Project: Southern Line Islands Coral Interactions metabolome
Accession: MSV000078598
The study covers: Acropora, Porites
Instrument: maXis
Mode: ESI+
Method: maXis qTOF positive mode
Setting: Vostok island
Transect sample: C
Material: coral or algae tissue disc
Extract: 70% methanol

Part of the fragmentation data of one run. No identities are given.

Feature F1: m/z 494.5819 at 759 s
(123.0420,61)|(136.0804,49)|(158.9655,77)|(189.0195,49)|(189.1701,55)|(195.0959,54)|(211.1048,57)|(215.0794,51)|(219.1411,51)|(226.2515,54)|(226.9513,100)|(233.0803,49)|(233.1654,53)|(235.1328,71)|(258.2800,57)|(270.3087,93)|(279.1896,54)|(282.3177,61)|(288.0316,52)|(324.1756,52)|(332.1110,58)|(333.2073,49)|(336.2185,48)|(357.1510,57)|(362.2015,48)|(403.3065,57)|(409.4251,49)|(425.3027,49)|(427.3287,51)|(434.4141,49)|(438.8225,63)|(478.5066,60)|(479.4910,49)|(479.5433,51)|(492.3069,76)|(492.3724,53)

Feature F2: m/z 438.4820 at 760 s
(97.0963,28)|(98.1089,29)|(98.9288,28)|(106.9585,37)|(111.1170,32)|(121.0640,34)|(123.0376,34)|(127.0683,27)|(149.0332,36)|(158.9685,30)|(164.8285,36)|(165.0509,28)|(165.0867,47)|(165.1199,28)|(186.1838,100)|(193.0883,27)|(195.1002,30)|(200.2068,35)|(201.2119,32)|(245.9985,40)|(251.1296,32)|(253.1390,28)|(254.7630,39)|(275.1569,28)|(285.0230,28)|(301.1729,28)|(302.0682,33)|(310.3538,27)|(323.1515,27)|(339.1887,36)|(349.1990,31)|(371.1791,45)|(391.2515,28)|(435.2566,35)|(436.1831,32)|(436.3161,33)

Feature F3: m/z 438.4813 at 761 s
(110.1076,69)|(120.0114,46)|(121.0581,54)|(123.0406,62)|(137.0590,79)|(138.0675,75)|(139.0796,46)|(139.1172,61)|(163.1049,53)|(164.9191,85)|(168.1689,48)|(177.0935,50)|(186.1823,98)|(207.0976,54)|(207.1320,51)|(214.2153,59)|(217.0620,55)|(221.1098,100)|(225.1263,59)|(226.1248,79)|(235.1257,53)|(242.2471,54)|(246.1567,59)|(247.0475,51)|(249.1039,48)|(251.1374,70)|(253.1474,48)|(259.2256,55)|(273.1257,51)|(284.8101,59)|(301.1796,56)|(324.1813,49)|(371.1547,49)|(382.2077,70)|(394.4484,48)|(436.2726,85)

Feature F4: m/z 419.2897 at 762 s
(135.0853,36)|(153.0505,31)|(163.0379,31)|(200.0991,33)|(215.0626,34)|(242.1249,36)|(251.1612,31)|(275.1211,52)|(291.2310,45)|(298.2136,33)|(305.1750,31)|(309.1246,39)|(310.1823,33)|(314.2407,31)|(318.7660,51)|(319.1356,32)|(321.1561,36)|(329.1942,35)|(332.2927,39)|(333.2766,33)|(351.1790,34)|(359.2267,39)|(359.2584,42)|(360.0873,34)|(361.2419,33)|(362.2260,32)|(363.1781,36)|(374.4359,31)|(383.2763,41)|(399.2834,39)|(401.2358,41)|(401.3115,33)|(417.1857,32)|(417.2493,55)|(417.2571,79)|(417.2866,100)

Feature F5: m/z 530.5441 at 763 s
(94.0715,67)|(129.0739,73)|(158.9583,64)|(167.0265,63)|(175.1537,66)|(181.1493,63)|(214.9138,59)|(226.9465,63)|(231.0677,67)|(290.1078,59)|(315.1976,73)|(317.2043,63)|(325.1621,61)|(335.1724,61)|(335.2234,70)|(335.2489,80)|(337.1576,59)|(347.2270,69)|(358.1787,59)|(359.2418,61)|(395.2292,64)|(417.2810,59)|(423.1012,63)|(430.2382,64)|(450.3882,61)|(461.3690,74)|(472.4147,66)|(487.4203,69)|(495.8094,60)|(497.8057,60)|(498.8053,63)|(513.3568,67)|(527.3402,67)|(527.4031,100)|(528.3950,100)|(528.4785,67)

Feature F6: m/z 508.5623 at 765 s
(135.0015,20)|(179.1458,22)|(199.1036,21)|(237.1073,21)|(241.0011,21)|(243.9463,21)|(254.2765,46)|(256.2598,36)|(256.3035,22)|(261.1343,21)|(275.1574,22)|(277.1751,21)|(280.9321,29)|(281.1456,26)|(282.3130,38)|(285.2968,25)|(286.3127,29)|(291.1956,31)|(326.8799,23)|(337.1905,25)|(338.7126,21)|(373.1276,21)|(375.2413,25)|(407.2692,25)|(424.7937,24)|(467.7136,22)|(488.4402,22)|(500.0152,22)|(505.3364,66)|(505.4104,26)|(505.8177,25)|(506.2709,23)|(506.3413,100)|(506.4125,38)|(506.4804,25)|(506.5627,22)

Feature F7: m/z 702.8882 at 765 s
(158.9619,10)|(175.0958,10)|(218.9301,10)|(226.9508,56)|(228.9517,10)|(246.1272,11)|(287.1207,10)|(294.9395,29)|(355.0704,10)|(361.2856,11)|(362.2812,10)|(362.9252,88)|(363.9254,14)|(364.2804,10)|(423.1135,10)|(430.9134,100)|(430.9775,10)|(431.9202,24)|(432.9466,10)|(479.2116,12)|(498.9004,10)|(500.9057,10)|(542.9205,10)|(543.3472,11)|(588.2383,11)|(598.9208,10)|(635.2820,10)|(640.5604,10)|(667.4287,11)|(699.4023,12)|(699.5168,13)|(699.6266,27)|(699.6855,20)|(700.3965,10)|(700.4654,17)|(700.6446,10)

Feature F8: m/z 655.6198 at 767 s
(125.1428,35)|(149.1121,27)|(153.0212,28)|(192.0647,26)|(193.0811,27)|(226.9515,51)|(232.8929,29)|(265.1381,34)|(305.2008,33)|(307.2836,26)|(314.3399,30)|(323.1737,29)|(352.1702,26)|(375.2543,28)|(385.2706,36)|(389.1204,27)|(449.2385,28)|(449.3123,28)|(452.2599,43)|(454.0924,30)|(475.4118,29)|(489.3034,27)|(492.5454,30)|(529.4592,32)|(537.3133,34)|(586.4688,34)|(598.3988,31)|(599.3260,30)|(599.4185,38)|(619.3857,27)|(620.9222,30)|(653.3311,46)|(653.3647,61)|(653.4186,71)|(653.5416,68)|(653.5816,100)

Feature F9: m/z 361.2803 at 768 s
(90.9803,29)|(99.0473,38)|(107.0858,36)|(138.0958,29)|(155.1096,32)|(158.9665,100)|(158.9882,38)|(165.0990,33)|(191.0714,27)|(198.1318,29)|(198.9338,31)|(203.1188,28)|(226.9520,58)|(235.1352,32)|(236.2934,34)|(239.8495,30)|(259.1331,32)|(262.1472,28)|(273.1459,30)|(289.1669,31)|(300.8820,33)|(303.1303,27)|(303.1564,34)|(303.1927,34)|(305.2130,28)|(313.2137,30)|(314.1972,27)|(315.1823,27)|(315.2671,30)|(316.2963,36)|(331.2076,27)|(343.2319,32)|(358.3698,31)|(359.2092,38)|(359.2339,30)|(359.2709,32)

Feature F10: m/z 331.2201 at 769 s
(63.0422,81)|(125.0519,22)|(131.9668,100)|(209.1072,44)|(229.1063,68)|(241.2627,68)|(261.1323,63)|(270.1959,54)|(273.1444,61)|(275.1554,29)|(278.1580,75)|(301.1747,66)|(304.1699,70)|(329.1921,61)

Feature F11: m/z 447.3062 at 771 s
(69.9670,42)|(90.9750,25)|(106.9491,28)|(107.0870,31)|(123.0473,29)|(152.0744,24)|(153.0455,30)|(157.1227,29)|(158.9601,44)|(165.0542,24)|(178.9897,33)|(180.9832,32)|(188.9818,26)|(195.1049,31)|(207.1078,29)|(226.9532,28)|(239.1269,25)|(263.1288,41)|(290.2384,25)|(308.2257,26)|(319.1959,24)|(349.2770,31)|(354.3991,27)|(359.2466,45)|(379.2382,25)|(385.2659,28)|(387.2128,39)|(389.2099,27)|(390.3219,25)|(393.2845,29)|(405.1829,25)|(429.2518,25)|(444.3679,26)|(445.2367,33)|(445.2770,100)|(445.3587,83)

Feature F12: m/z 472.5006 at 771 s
(116.0516,91)|(121.1012,29)|(128.1416,29)|(129.1462,36)|(135.0025,27)|(137.1397,49)|(158.9593,32)|(165.1207,37)|(172.1136,100)|(203.0264,30)|(203.1001,28)|(205.1161,32)|(221.1202,27)|(226.9524,27)|(227.9497,37)|(269.9721,30)|(299.1283,32)|(301.2076,35)|(314.2229,29)|(319.1888,32)|(320.1104,40)|(320.1531,27)|(335.2159,27)|(387.3039,37)|(389.2570,27)|(433.2528,29)|(444.3092,27)|(457.4167,38)|(470.3108,35)|(470.5240,30)

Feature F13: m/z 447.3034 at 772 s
(107.9685,42)|(121.0620,47)|(123.0409,60)|(153.0483,41)|(158.9627,37)|(167.0782,42)|(174.9275,45)|(180.1037,45)|(203.1033,38)|(205.0881,54)|(210.0805,37)|(225.0029,42)|(226.9626,38)|(227.9412,38)|(260.0294,38)|(273.1509,51)|(291.1824,41)|(317.1339,62)|(317.1701,46)|(345.1980,42)|(348.3001,50)|(359.2758,43)|(361.2444,42)|(375.2423,39)|(389.2581,38)|(391.8381,38)|(393.1788,38)|(399.2435,46)|(402.3083,38)|(429.2900,41)|(444.3563,46)|(444.4225,45)|(445.2082,39)|(445.2422,65)|(445.2927,79)|(445.3661,100)

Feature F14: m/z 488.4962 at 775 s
(132.8802,55)|(155.0591,71)|(158.9656,61)|(173.0582,51)|(187.0419,51)|(205.0409,53)|(207.1311,52)|(216.9266,77)|(219.1274,49)|(223.1289,55)|(235.1295,54)|(236.1022,63)|(259.0547,57)|(263.2004,51)|(266.1437,52)|(269.1034,53)|(289.2023,49)|(313.1976,52)|(317.2012,64)|(361.2936,63)|(375.3073,51)|(383.1599,49)|(399.2919,52)|(421.2252,48)|(421.4167,61)|(429.2774,52)|(432.3303,54)|(433.2536,87)|(485.2569,51)|(485.3109,51)|(485.3973,61)|(486.3953,100)|(486.5097,64)

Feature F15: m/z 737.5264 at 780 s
(123.1163,23)|(148.1080,23)|(179.1040,26)|(181.0474,26)|(218.9247,27)|(226.9523,100)|(235.0520,26)|(242.9263,24)|(243.9413,24)|(253.0657,44)|(265.1064,26)|(275.1618,25)|(315.0822,24)|(347.1616,25)|(347.1950,24)|(362.9315,68)|(363.9324,29)|(368.3426,33)|(419.2632,27)|(420.9113,27)|(423.2175,24)|(430.9177,48)|(441.5006,24)|(447.2865,24)|(461.3409,24)|(467.1044,26)|(467.8316,32)|(508.5382,39)|(522.6198,24)|(523.4189,24)|(544.9929,24)|(641.5657,27)|(661.0295,26)|(677.4492,24)|(735.5001,34)|(735.5773,26)

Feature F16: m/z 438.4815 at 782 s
(99.0783,16)|(140.1394,12)|(149.0924,16)|(168.1729,16)|(182.1875,15)|(183.0590,14)|(186.1860,100)|(188.1894,15)|(200.1992,17)|(202.0662,15)|(207.0964,17)|(214.2163,61)|(215.2202,14)|(221.1085,13)|(228.2327,13)|(241.0730,15)|(242.2426,21)|(243.2411,12)|(263.1580,14)|(269.3022,15)|(274.0360,19)|(293.1313,13)|(293.1756,14)|(302.2035,13)|(305.0925,12)|(323.1446,14)|(357.1511,15)|(371.1629,32)|(373.1968,15)|(378.2165,15)|(381.2449,14)|(383.2178,17)|(396.4211,14)|(418.2026,13)|(430.9361,13)|(435.2347,13)

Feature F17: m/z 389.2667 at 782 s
(119.0880,53)|(123.0430,49)|(136.0511,65)|(141.0598,53)|(166.1274,53)|(167.1397,57)|(181.1198,51)|(193.0393,50)|(197.0839,59)|(217.1282,68)|(221.1115,63)|(225.1070,54)|(227.0343,57)|(233.2177,53)|(249.1119,75)|(259.1536,49)|(275.1178,59)|(277.1353,46)|(287.1443,54)|(288.1671,62)|(303.2077,49)|(313.1690,47)|(329.2520,66)|(331.1480,65)|(331.1797,88)|(331.2123,47)|(331.2666,50)|(333.1240,72)|(333.1603,59)|(341.1944,100)|(342.0577,47)|(344.7465,46)|(347.1602,49)|(349.2251,49)|(371.1656,49)|(387.2689,68)

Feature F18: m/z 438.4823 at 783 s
(109.0982,17)|(121.0987,20)|(137.0509,18)|(168.1793,21)|(169.0281,22)|(181.1221,18)|(186.1828,100)|(187.1855,41)|(188.1944,17)|(196.2003,17)|(197.1197,19)|(200.1958,22)|(201.0682,17)|(203.1479,17)|(204.1022,17)|(214.2171,42)|(221.1198,17)|(228.2379,18)|(237.1024,20)|(237.1392,17)|(242.2508,17)|(243.2467,18)|(245.0193,20)|(263.1993,17)|(270.2791,30)|(275.1336,17)|(275.1633,17)|(305.1265,18)|(315.1579,17)|(322.2142,17)|(351.2058,17)|(371.1612,29)|(395.2914,17)|(422.3635,32)|(436.2382,25)|(436.3321,22)

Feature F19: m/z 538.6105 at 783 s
(123.0410,12)|(158.9626,15)|(159.9668,11)|(172.1214,12)|(198.2082,12)|(201.0654,11)|(206.8554,11)|(216.9283,11)|(223.0974,10)|(243.9425,15)|(254.2798,18)|(255.1646,10)|(257.3043,11)|(258.1158,11)|(268.3161,12)|(270.3038,17)|(281.0948,11)|(282.3123,15)|(284.2952,11)|(285.2950,10)|(286.3067,13)|(331.1917,17)|(343.1105,11)|(351.1755,16)|(377.3097,10)|(403.2773,11)|(406.2686,10)|(407.2360,10)|(489.7859,11)|(492.5408,11)|(495.2655,17)|(520.5761,31)|(536.3390,11)|(536.4749,11)|(536.6084,100)|(536.6901,12)

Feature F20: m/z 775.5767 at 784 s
(125.1156,18)|(157.1199,17)|(158.9605,48)|(226.9503,100)|(228.9521,38)|(242.9326,33)|(260.1728,22)|(265.1418,17)|(267.1599,20)|(269.1611,19)|(294.9326,19)|(319.1063,19)|(327.9559,18)|(362.9306,20)|(408.3131,17)|(431.9081,17)|(433.2271,17)|(436.8703,22)|(438.8763,17)|(438.9336,19)|(498.8998,19)|(499.8971,18)|(506.8553,22)|(508.5390,30)|(509.3902,18)|(522.6003,30)|(532.5024,19)|(661.9159,17)|(664.4684,21)|(717.4889,18)|(740.1849,19)|(772.4737,22)|(772.5409,19)|(772.6826,21)|(773.6085,26)|(773.7052,18)

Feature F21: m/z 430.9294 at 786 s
(125.0968,3)|(133.0968,5)|(158.9645,66)|(167.1384,3)|(189.0848,3)|(193.2207,4)|(226.9526,100)|(243.0785,3)|(246.2384,3)|(271.1693,4)|(280.1775,4)|(289.2185,3)|(293.1370,3)|(293.1779,4)|(295.1100,4)|(311.3004,4)|(319.2199,3)|(324.1820,3)|(330.2521,3)|(336.2325,3)|(341.1886,3)|(364.2566,4)|(365.1879,3)|(371.2950,4)|(385.2574,3)|(389.2878,3)|(404.2214,4)|(415.2561,4)|(417.4736,3)|(428.2292,4)|(429.1853,5)|(429.2840,14)|(429.3462,6)

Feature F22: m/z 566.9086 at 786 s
(79.0960,4)|(153.0911,4)|(158.9629,50)|(159.9685,7)|(160.9669,4)|(161.0351,5)|(174.9470,4)|(184.0797,4)|(206.1282,5)|(211.1477,4)|(216.9345,5)|(223.0976,5)|(226.8352,4)|(226.9521,100)|(227.9562,8)|(228.9566,8)|(253.1099,4)|(268.2961,4)|(277.1507,5)|(278.1822,4)|(282.3140,5)|(294.9351,6)|(300.8856,5)|(305.1610,4)|(308.3297,4)|(351.2020,4)|(353.1929,5)|(368.1530,5)|(430.2250,4)|(510.5736,6)|(511.6621,6)|(563.2810,4)|(563.3773,4)|(564.3784,6)|(565.3597,9)|(565.3963,11)

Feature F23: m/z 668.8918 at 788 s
(90.9762,17)|(123.0810,18)|(150.1131,25)|(158.9668,31)|(163.1195,17)|(200.8325,16)|(212.1198,19)|(216.9766,17)|(226.9528,100)|(227.9508,18)|(230.0139,18)|(277.2424,19)|(278.1578,15)|(294.9438,27)|(325.0521,15)|(330.7212,16)|(362.9284,42)|(363.9400,16)|(373.3098,17)|(395.0804,17)|(397.2037,17)|(427.2232,19)|(430.9219,83)|(490.9041,15)|(498.9001,26)|(530.5366,35)|(531.5178,38)|(539.2419,16)|(566.8813,20)|(567.8797,15)|(600.2585,18)|(626.6105,17)|(634.7880,18)|(651.0226,16)|(665.4865,19)|(666.5721,17)

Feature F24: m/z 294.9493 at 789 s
(90.9769,16)|(108.0553,9)|(109.0610,8)|(111.0803,11)|(139.0751,11)|(158.9193,7)|(158.9626,100)|(159.9597,11)|(160.9026,6)|(164.9879,7)|(168.8967,5)|(174.9431,4)|(181.0797,9)|(193.1085,10)|(195.0995,5)|(222.1249,4)|(223.1316,8)|(226.9491,16)|(227.9546,8)|(233.1174,11)|(237.1062,10)|(265.1378,8)|(272.0891,8)|(292.2597,7)|(293.1723,7)|(293.2098,8)

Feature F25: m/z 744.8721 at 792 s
(123.1119,42)|(156.1345,40)|(158.9625,67)|(174.9358,28)|(226.9530,60)|(235.1289,100)|(237.0856,37)|(239.1310,35)|(242.2869,33)|(243.9223,33)|(248.1682,33)|(343.8947,37)|(353.1803,27)|(362.9269,27)|(363.9590,46)|(365.1256,40)|(381.0716,36)|(387.2274,34)|(408.9080,32)|(433.2838,32)|(446.8993,57)|(451.1759,33)|(453.2965,30)|(464.2524,29)|(472.9166,29)|(475.9339,37)|(483.2916,28)|(563.2458,28)|(566.8794,33)|(566.9100,27)|(568.8097,28)|(606.5164,32)|(611.0787,27)|(713.6708,33)|(742.3836,46)|(742.7371,37)

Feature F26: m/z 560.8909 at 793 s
(50.0500,14)|(101.0635,14)|(115.0762,14)|(117.0575,16)|(158.9596,14)|(173.0949,14)|(215.1540,18)|(220.9299,18)|(222.1341,19)|(226.9532,42)|(233.0418,20)|(257.0405,15)|(271.7448,15)|(275.1612,17)|(279.1905,13)|(288.7863,13)|(288.9209,100)|(289.9164,24)|(290.9176,18)|(293.1898,16)|(309.1846,14)|(310.2284,15)|(321.1589,14)|(356.9081,15)|(385.2121,13)|(402.1727,15)|(424.8955,22)|(451.2552,14)|(475.8243,14)|(491.7854,15)|(513.4117,18)|(530.8250,14)|(540.6512,16)|(558.4509,15)|(559.2037,14)|(559.3262,18)

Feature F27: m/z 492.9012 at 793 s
(149.0903,12)|(158.9220,12)|(158.9677,12)|(162.9416,13)|(177.0875,11)|(184.9844,12)|(209.1095,13)|(220.0684,10)|(220.9336,100)|(233.1026,10)|(267.1286,11)|(268.1249,10)|(271.3283,12)|(288.9209,37)|(290.9176,10)|(291.2097,10)|(308.8697,11)|(308.9187,11)|(309.1636,14)|(321.1447,11)|(322.2120,10)|(335.1984,12)|(339.1161,10)|(351.9388,11)|(357.2420,13)|(382.1867,15)|(394.2333,10)|(402.3882,12)|(423.8186,10)|(425.1514,11)|(426.7986,10)|(427.2346,11)|(445.2372,11)|(447.2518,10)|(491.2647,13)|(491.3261,12)

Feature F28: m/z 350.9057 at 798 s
(127.8874,30)|(158.9294,28)|(166.0558,29)|(174.9011,32)|(181.0719,38)|(183.0969,43)|(194.0669,42)|(198.9943,38)|(210.9034,40)|(214.9175,100)|(215.0191,37)|(232.1311,41)|(237.1493,34)|(238.8873,36)|(243.0117,40)|(251.1317,34)|(255.1007,32)|(256.9066,35)|(262.1487,40)|(263.9144,39)|(282.0979,34)|(286.9153,39)|(293.1726,32)|(303.8947,84)|(309.8953,37)|(312.1769,30)|(313.0989,32)|(323.2881,32)|(327.9138,30)|(330.8397,39)|(336.2084,32)|(337.8344,35)|(344.9317,37)|(349.1585,30)|(349.1982,34)|(349.2739,32)

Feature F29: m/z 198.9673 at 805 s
(88.9541,42)|(96.9366,24)|(98.9615,31)|(104.1073,31)|(106.9919,29)|(113.9600,52)|(114.9288,29)|(114.9630,30)|(116.9757,34)|(123.9477,34)|(124.9446,9)|(125.9389,29)|(126.9527,8)|(128.9971,21)|(134.9429,29)|(135.9467,34)|(138.9527,64)|(140.9534,27)|(141.9621,29)|(141.9929,34)|(142.9717,22)|(156.9565,100)|(156.9815,24)|(157.9699,25)|(158.9566,25)|(158.9606,21)|(158.9733,14)|(158.9809,27)|(159.2081,23)|(160.8572,10)|(169.8993,34)|(174.9848,32)|(176.9814,52)|(183.0834,29)|(184.9138,34)|(194.9162,20)

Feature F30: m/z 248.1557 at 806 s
(95.0450,28)|(107.9932,4)|(120.9370,27)|(132.9016,33)|(135.0514,100)|(135.9653,21)|(150.9403,30)|(156.9557,33)|(160.9127,28)|(160.9606,21)|(161.0945,27)|(162.9566,28)|(167.9177,31)|(174.1227,25)|(177.9172,21)|(178.9141,26)|(180.9913,28)|(183.0375,19)|(192.8818,18)|(203.9348,34)|(225.1131,25)
